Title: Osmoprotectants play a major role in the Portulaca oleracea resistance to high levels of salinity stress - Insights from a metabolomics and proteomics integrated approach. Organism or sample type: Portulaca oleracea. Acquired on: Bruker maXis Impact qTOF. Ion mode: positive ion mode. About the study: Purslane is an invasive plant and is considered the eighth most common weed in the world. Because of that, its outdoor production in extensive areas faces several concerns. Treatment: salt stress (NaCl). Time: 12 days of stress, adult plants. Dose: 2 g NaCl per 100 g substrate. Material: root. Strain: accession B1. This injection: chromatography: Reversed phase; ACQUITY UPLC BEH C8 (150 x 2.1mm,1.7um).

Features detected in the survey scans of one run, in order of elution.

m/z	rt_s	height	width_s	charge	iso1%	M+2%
203.2	72	1.7e3	2	-	-	-
247.1	72	1.4e3	2	-	-	-
487.2	72	1.3e3	2	-	-	-
99.0	72	2.0e3	4	-	-	-
558.1	72	1.3e3	2	-	-	-
205.1	73	2.5e3	2	-	-	-
388.2	73	1.4e3	3	-	-	-
397.0	73	1.8e3	6	-	-	-
541.1	73	1.3e3	3	-	-	-
142.0	76	1.4e3	4	-	-	-
397.0	80	1.5e3	4	-	-	-
496.2	80	1.5e3	4	-	-	-
739.2	81	1.3e3	5	-	-	-
505.2	81	1.3e3	2	-	-	-
523.2	82	1.7e3	6	-	-	-
362.1	82	1.5e3	3	-	-	-
685.2	83	1.3e3	4	-	-	-
147.1	83	1.6e3	3	-	-	-
119.1	83	1.6e3	7	-	-	-
142.0	85	1.4e3	3	-	-	-
99.0	85	1.3e3	2	-	-	-
117.0	87	1.8e3	4	-	-	-
89.0	87	2.8e3	5	-	-	-
293.0	88	1.5e3	2	-	-	-
142.0	90	1.3e3	4	-	-	-
622.3	95	1.2e3	3	-	-	-
527.2	96	1.7e3	4	-	-	-
142.0	98	1.7e3	12	-	-	-
119.1	98	1.5e3	10	-	-	-
265.1	98	1.4e3	4	-	-	-
305.1	99	1.5e3	3	-	-	-
527.2	103	2.5e3	8	-	-	-
149.0	105	1.8e3	25	-	-	-
225.1	105	1.4e3	9	-	-	-
119.1	117	1.4e3	5	-	-	-
152.1	119	1.5e3	4	-	-	-
102.1	119	2.6e3	6	-	-	-
103.1	120	2.6e3	103	-	-	-
149.0	121	1.7e3	14	-	-	-
142.0	128	2.1e3	41	-	-	-
119.1	135	1.3e3	1	-	-	-
225.1	143	1.7e3	4	-	-	-
119.1	148	1.3e3	5	-	-	-
149.0	150	1.9e3	28	-	-	-
536.0	151	1.8e3	6	-	-	-
308.0	152	2.5e3	7	-	-	-
198.1	152	2.1e3	6	-	-	-
647.0	152	1.9e3	7	-	-	-
140.0	153	2.2e3	6	-	-	-
631.0	153	1.7e3	8	-	-	-
292.0	154	1.8e3	12	-	-	-
395.0	154	1.5e3	5	-	-	-
404.0	154	1.5e3	2	-	-	-
211.1	154	2.1e3	7	-	-	-
441.0	154	1.9e3	9	-	-	-
385.1	154	1.5e3	4	-	-	-
615.0	155	2.3e3	9	-	-	-
630.0	155	1.8e3	6	-	-	-
216.0	155	1.8e3	6	-	-	-
231.0	156	2.7e3	10	-	-	-
155.1	157	2.2e3	7	-	-	-
149.0	157	1.7e3	2	-	-	-
119.1	158	1.4e3	4	-	-	-
358.1	160	2.1e3	3	-	-	-
450.0	162	1.3e3	5	-	-	-
119.1	163	1.6e3	6	-	-	-
142.0	165	1.5e3	5	-	-	-
431.0	166	2.2e3	8	-	-	-
243.0	167	1.8e3	10	-	-	-
119.1	172	1.5e3	9	-	-	-
225.1	172	1.3e3	7	-	-	-
149.0	175	1.4e3	8	-	-	-
142.0	175	1.9e3	16	-	-	-
210.1	179	2.3e3	8	-	-	-
334.1	179	2.5e3	10	-	-	-
119.1	179	1.3e3	5	-	-	-
203.0	180	1.4e3	5	-	-	-
203.0	186	1.7e3	6	-	-	-
225.1	188	1.5e3	2	-	-	-
119.1	190	1.4e3	10	-	-	-
142.0	193	1.3e3	5	-	-	-
342.2	194	2.7e3	12	-	-	-
203.0	194	1.6e3	5	-	-	-
149.0	199	1.7e3	35	-	-	-
181.1	207	1.8e3	8	-	-	-
203.0	207	1.3e3	3	-	-	-
142.0	211	1.7e3	12	-	-	-
119.1	215	1.4e3	2	-	-	-
149.0	216	1.4e3	4	-	-	-
142.0	219	1.6e3	7	-	-	-
149.0	224	1.9e3	17	-	-	-
142.0	229	1.7e3	17	-	-	-
166.1	230	2.1e3	5	-	-	-
285.3	231	1.3e3	3	-	-	-
342.2	233	2.4e3	10	-	-	-
159.0	233	1.2e3	2	-	-	-
166.1	238	2.1e3	3	-	-	-
119.1	240	1.7e3	38	-	-	-
149.0	254	1.6e3	4	-	-	-
153.1	259	2.8e3	10	-	-	-
